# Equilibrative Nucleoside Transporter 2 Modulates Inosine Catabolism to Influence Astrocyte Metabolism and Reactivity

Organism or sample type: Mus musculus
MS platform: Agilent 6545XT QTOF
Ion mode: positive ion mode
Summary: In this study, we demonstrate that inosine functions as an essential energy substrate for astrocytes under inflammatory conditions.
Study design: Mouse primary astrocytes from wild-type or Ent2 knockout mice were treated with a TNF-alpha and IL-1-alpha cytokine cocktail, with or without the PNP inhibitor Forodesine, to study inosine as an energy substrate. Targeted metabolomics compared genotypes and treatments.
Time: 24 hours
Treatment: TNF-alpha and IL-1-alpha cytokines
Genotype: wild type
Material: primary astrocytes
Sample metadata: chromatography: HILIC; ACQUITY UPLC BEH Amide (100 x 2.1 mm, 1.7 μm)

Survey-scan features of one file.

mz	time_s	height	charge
105.000	131	2.0e3	-
223.068	131	2.0e3	-
155.081	131	1.9e3	-
126.001	131	1.9e3	-
225.030	132	8.3e3	1
86.990	132	1.4e3	-
185.074	132	8.7e3	1
103.054	132	2.8e3	-
216.116	132	1.6e3	-
273.175	133	1.2e5	1
120.081	133	3.3e4	1
230.131	133	1.6e4	1
166.086	133	3.8e3	1
232.154	133	2.5e3	1
187.089	133	2.4e3	-
77.038	133	1.7e3	-
334.052	134	4.0e4	1
356.034	134	3.6e3	1
135.030	134	2.5e3	-
147.988	134	1.8e3	-
97.076	135	1.9e3	-
188.070	135	8.0e3	1
152.057	136	2.7e4	1
271.085	136	8.7e3	1
159.091	136	3.4e3	1
182.055	136	4.0e3	1
110.071	136	2.3e3	-
174.038	139	2.3e3	-
83.060	139	1.6e3	-
260.069	140	1.7e4	1
282.052	140	3.3e3	-
357.133	141	3.8e3	1
116.106	141	3.6e3	-
262.086	141	5.4e4	1
284.067	141	4.7e4	1
244.075	141	3.8e4	-
214.017	141	3.1e4	1
130.050	141	1.9e4	1
231.043	141	1.7e4	1
245.060	141	1.6e4	-
227.048	141	1.2e4	1
84.045	141	1.0e4	1
116.016	141	8.9e3	1
147.077	141	4.9e3	-
300.040	141	4.1e3	1
133.043	141	4.1e3	1
117.065	141	3.7e3	-
379.115	141	3.2e3	1
185.038	141	2.5e3	-
58.065	141	2.3e3	-
84.974	141	1.8e3	-
196.006	141	1.7e3	-
170.026	141	1.7e3	-
246.067	141	1.5e3	-
103.086	142	1.8e3	-
220.118	143	4.4e3	1
242.099	143	2.1e3	-
112.051	144	7.5e3	-
139.097	144	3.1e3	-
81.045	144	2.0e3	-
187.108	144	1.6e3	-
500.137	145	6.7e3	1
125.107	145	1.6e3	-
146.165	145	1.1e4	-
128.953	145	1.5e3	-
189.033	146	3.4e3	-
335.105	146	2.5e3	-
150.077	146	1.7e3	-
282.119	147	2.2e3	1
187.071	148	7.1e3	-
129.139	148	1.3e4	1
132.102	149	5.9e3	1
216.042	150	9.4e4	1
170.037	150	8.1e4	1
86.096	150	4.5e4	1
199.016	150	2.5e4	1
157.005	150	1.2e4	1
135.068	150	6.0e3	-
181.005	150	3.2e3	-
153.010	150	2.7e3	-
134.060	150	2.4e3	-
139.123	150	2.1e3	1
342.123	150	9.7e3	1
112.112	150	5.0e3	-
122.081	150	4.1e3	-
260.006	150	3.1e3	-
129.010	150	1.5e3	-
204.044	151	3.0e3	1
101.017	151	2.0e3	-
84.081	151	2.9e4	1
215.223	151	2.7e4	-
89.108	151	7.8e3	-
203.223	151	7.3e3	-
98.096	151	5.4e3	1
227.186	151	4.2e3	1
141.138	151	4.1e3	-
158.118	151	2.9e3	-
133.031	151	2.1e3	-
86.060	152	3.9e3	-
198.086	152	2.6e3	-
138.066	152	2.0e3	-
76.009	152	1.9e3	-
104.053	152	1.6e3	-
56.049	152	1.5e3	-
93.012	152	2.3e5	1
227.223	152	1.6e4	1
158.165	152	1.6e4	1
75.001	152	1.5e4	-
75.986	152	1.4e4	-
171.077	152	3.9e3	-
336.068	153	6.9e4	1
358.049	153	1.1e4	1
203.049	153	8.1e3	-
330.059	153	7.4e3	1
221.059	153	5.5e3	1
305.025	153	3.5e3	1
428.071	153	2.7e3	1
115.123	153	2.4e3	-
116.016	153	2.1e3	-
374.023	153	1.9e3	-
98.975	153	1.6e3	-
218.139	153	5.1e4	1
85.028	153	4.9e3	-
127.123	153	3.9e3	-
217.028	153	1.8e3	-
59.060	154	1.6e3	-
139.050	154	8.6e3	1
121.040	154	1.6e3	-
277.061	155	2.8e3	-
95.060	155	2.1e3	-
201.088	155	1.7e3	-
239.106	155	5.8e4	1
261.088	155	6.0e3	-
141.065	155	5.3e3	-
219.043	155	1.7e3	-
130.050	155	1.5e3	-
144.102	156	1.5e3	-
123.081	157	1.6e3	-
186.087	158	3.0e3	-
99.081	159	1.9e3	-
342.194	159	1.7e3	-
111.091	160	4.6e3	-
200.094	160	4.1e3	-
224.128	160	3.9e3	-
260.069	160	3.7e3	-
118.087	161	8.3e5	1
204.116	161	5.5e4	1
187.090	161	1.3e4	1
156.048	161	1.0e4	1
173.074	161	1.0e4	1
170.129	161	6.7e3	1
89.042	161	5.5e3	-
114.037	161	2.9e3	-
116.016	161	1.6e3	-
138.091	163	2.6e3	-
90.091	163	4.3e3	-
273.174	164	1.6e4	1
148.004	164	5.1e3	-
251.036	164	2.3e3	-
211.069	164	2.3e3	-
104.071	164	1.9e3	-
523.046	164	1.9e3	-
773.074	164	1.4e3	-
130.050	165	5.6e3	1
136.075	165	3.5e3	-
84.045	165	2.1e3	-
182.081	165	1.6e3	-
165.054	166	2.1e3	1
216.170	166	2.0e3	-
129.102	166	2.0e3	-
74.096	167	2.8e3	-
103.086	167	1.8e3	-
276.137	168	2.7e3	1
262.164	168	7.6e3	-
138.055	168	3.4e3	-
99.092	168	3.0e3	-
155.118	169	4.3e4	1
172.145	169	2.3e4	1
169.985	169	4.7e3	-
127.086	169	3.2e3	-
72.081	169	8.3e3	-
112.112	169	3.2e3	-
215.223	170	1.8e4	1
146.165	170	9.7e3	1
129.139	170	7.9e3	-
203.222	170	3.9e3	1
229.155	170	2.5e3	-
170.129	170	9.5e3	-
85.028	170	4.8e3	-
59.060	170	2.6e3	-
241.154	170	1.8e3	-
185.960	170	1.5e3	-
204.123	171	3.3e4	1
60.081	172	7.0e3	-
88.076	172	3.8e3	-
104.108	173	7.7e6	1
243.183	173	4.1e3	-
148.114	175	1.2e4	-
147.118	175	2.4e3	-
136.075	177	1.6e3	-
